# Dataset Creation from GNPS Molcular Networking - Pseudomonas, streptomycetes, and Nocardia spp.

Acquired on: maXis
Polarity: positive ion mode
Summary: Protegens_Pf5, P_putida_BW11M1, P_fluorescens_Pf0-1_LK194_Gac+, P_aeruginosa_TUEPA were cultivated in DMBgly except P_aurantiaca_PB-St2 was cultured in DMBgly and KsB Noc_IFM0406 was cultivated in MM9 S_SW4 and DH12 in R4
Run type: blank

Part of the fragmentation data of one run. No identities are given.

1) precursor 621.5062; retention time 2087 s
621.507=100
390.977=5
389.969=5
483.310=4
619.521=3
454.925=3
101.071=3
456.921=3
71.085=3
392.973=3
253.289=3
397.275=3
59.049=3
393.975=3

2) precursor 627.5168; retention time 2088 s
627.518=100
497.398=5
456.914=1
392.975=1
625.507=1
355.071=1
343.222=1
304.944=1
306.277=1
199.130=1
625.555=1
212.089=1
101.071=1
90.979=1

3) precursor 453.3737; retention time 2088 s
453.375=100
410.436=81
411.439=35
285.186=24
228.232=23
451.400=17
212.237=16
366.414=12
90.976=11
371.163=9
158.965=8
413.265=8
83.086=7
226.253=7

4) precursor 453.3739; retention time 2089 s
453.375=100
410.436=53
285.186=42
411.440=16
90.976=13
69.070=9
451.395=9
286.190=8
111.118=8
233.101=8
366.413=8
101.071=7
450.407=7
229.234=6

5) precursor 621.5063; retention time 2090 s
621.508=100
71.086=6
619.435=4
101.072=4
211.087=4
117.091=3
454.921=3
619.682=3
354.376=3
619.530=3
302.943=2
392.976=2
619.600=2
456.918=2

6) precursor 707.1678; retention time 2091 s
707.170=100
357.069=13
356.072=11
223.064=7
361.029=6
358.070=5
355.070=5
299.061=4
431.086=4
359.029=4
705.132=4
360.028=3
705.580=3
225.061=2

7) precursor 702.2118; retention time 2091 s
355.070=100
359.029=37
223.064=34
356.071=33
299.062=27
357.068=22
285.010=21
429.090=15
281.052=15
341.019=14
371.103=11
360.030=11
267.000=10
224.065=9

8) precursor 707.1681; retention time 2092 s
707.170=100
357.069=11
356.072=10
355.070=10
358.069=6
223.064=5
360.028=5
361.025=4
359.028=3
299.062=3
300.063=3
225.062=3
359.067=3
224.065=3

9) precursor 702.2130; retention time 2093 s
355.070=100
359.029=35
356.071=33
223.064=28
299.062=25
357.069=22
429.089=18
285.011=17
341.018=14
371.102=14
281.052=11
360.030=11
267.000=10
73.047=9

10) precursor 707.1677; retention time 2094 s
707.170=100
357.069=9
355.071=8
356.071=7
358.069=5
361.026=5
299.062=3
223.065=3
359.029=3
301.060=2
360.030=2
342.019=2
285.010=2
343.017=2

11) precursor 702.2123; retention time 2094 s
355.071=100
359.029=36
356.071=32
223.064=29
299.062=25
357.069=21
429.089=20
341.019=19
285.010=17
371.101=16
281.052=14
360.030=11
267.000=10
361.027=9

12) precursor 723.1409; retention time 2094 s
115.113=100
173.154=79
231.196=74
81.031=72
59.049=65
359.029=54
355.067=49
723.145=47
226.954=40
467.104=37
233.177=33
585.451=30
429.089=30
117.091=25

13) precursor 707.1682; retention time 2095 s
707.170=100
357.069=9
356.072=7
355.070=7
358.069=4
223.064=3
361.028=3
359.029=3
360.030=2
343.017=2
301.059=2
299.062=2
431.087=2
300.064=2

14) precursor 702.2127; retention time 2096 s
355.070=100
359.029=38
356.071=35
223.064=29
299.062=26
357.069=22
429.090=20
341.018=17
285.010=17
281.052=16
371.102=14
360.030=12
73.047=10
267.000=8

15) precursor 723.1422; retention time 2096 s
115.112=100
81.031=79
173.154=68
359.028=58
59.049=57
226.953=46
117.091=45
231.194=38
285.038=32
723.146=32
429.091=26
355.073=25
721.489=25
101.097=22

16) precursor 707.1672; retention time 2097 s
707.170=100
357.070=9
356.071=7
355.071=7
358.070=4
361.028=3
223.064=3
359.029=3
360.030=3
299.063=3
285.010=2
431.088=2
225.061=2
301.060=2

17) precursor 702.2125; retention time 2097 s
355.071=100
359.029=38
356.071=34
299.062=30
223.064=27
429.089=21
285.010=19
357.069=18
341.019=16
371.102=16
281.051=14
360.029=12
73.047=11
266.999=10

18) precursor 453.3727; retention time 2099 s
453.375=100
285.186=35
410.438=27
411.440=7
212.237=7
366.409=6
71.085=6
286.188=5
90.977=5
451.403=5
111.117=5
287.188=4
284.178=4
85.102=4

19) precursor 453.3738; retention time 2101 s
453.375=100
285.187=38
410.436=27
411.440=10
413.266=6
451.406=5
69.070=5
284.177=5
226.253=5
366.410=4
286.189=4
371.163=3
83.085=3
57.070=3

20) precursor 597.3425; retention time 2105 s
429.157=100
597.344=92
431.154=50
430.159=27
379.172=16
224.833=12
381.171=11
432.159=8
242.843=7
431.279=6
428.148=5
533.453=5
433.153=5
101.071=3

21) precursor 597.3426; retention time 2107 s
429.156=100
597.344=84
431.155=48
430.159=19
379.174=18
432.157=10
381.173=8
224.833=8
242.844=7
431.281=5
428.148=5
533.453=5
380.178=4
433.151=3

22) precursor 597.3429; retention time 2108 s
429.156=100
597.344=97
431.154=45
430.159=19
379.173=18
432.157=10
381.171=8
380.177=6
242.843=5
428.148=4
433.150=4
224.832=4
431.280=3
211.087=3

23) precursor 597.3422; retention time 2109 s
429.156=100
597.344=93
431.154=46
430.158=22
379.173=17
432.157=12
381.172=9
224.833=5
428.150=4
380.177=4
433.152=3
242.843=3
431.283=3
595.492=3

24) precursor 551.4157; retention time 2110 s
389.216=100
307.230=60
551.417=22
289.220=22
214.890=20
388.208=14
308.234=9
245.194=9
339.234=8
216.885=8
217.163=6
290.223=6
385.128=5
216.941=4

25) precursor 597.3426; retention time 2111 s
429.156=100
597.344=95
431.154=50
430.159=22
379.173=16
432.157=11
381.171=6
428.150=5
380.178=4
433.151=4
224.833=4
431.280=3
242.843=3
533.455=2

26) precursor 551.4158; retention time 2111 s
389.216=100
307.231=61
289.220=28
214.890=20
551.417=18
388.208=14
308.234=12
339.234=9
245.194=8
217.162=8
216.885=5
290.223=5
385.131=5
101.072=4

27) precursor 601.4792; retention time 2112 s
601.481=100
431.154=25
599.343=20
432.157=8
598.347=7
430.158=6
229.200=6
381.171=5
242.844=4
429.156=4
224.833=4
433.151=3
599.467=2
349.200=2

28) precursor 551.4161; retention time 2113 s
389.216=100
307.231=58
289.221=25
551.417=17
214.890=16
388.208=14
308.234=12
217.163=7
245.194=7
339.232=6
290.224=4
385.129=3
216.885=3
77.006=3

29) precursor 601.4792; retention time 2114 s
601.481=100
431.154=20
599.343=16
598.347=7
432.158=6
229.199=4
430.159=4
381.171=3
433.153=3
429.155=3
224.833=2
599.466=2
533.455=2
242.843=1

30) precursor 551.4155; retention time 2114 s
389.216=100
307.231=52
289.220=23
551.417=18
388.208=12
308.235=12
214.890=12
339.233=9
245.194=7
217.162=7
290.223=6
216.885=4
77.006=3
309.227=3
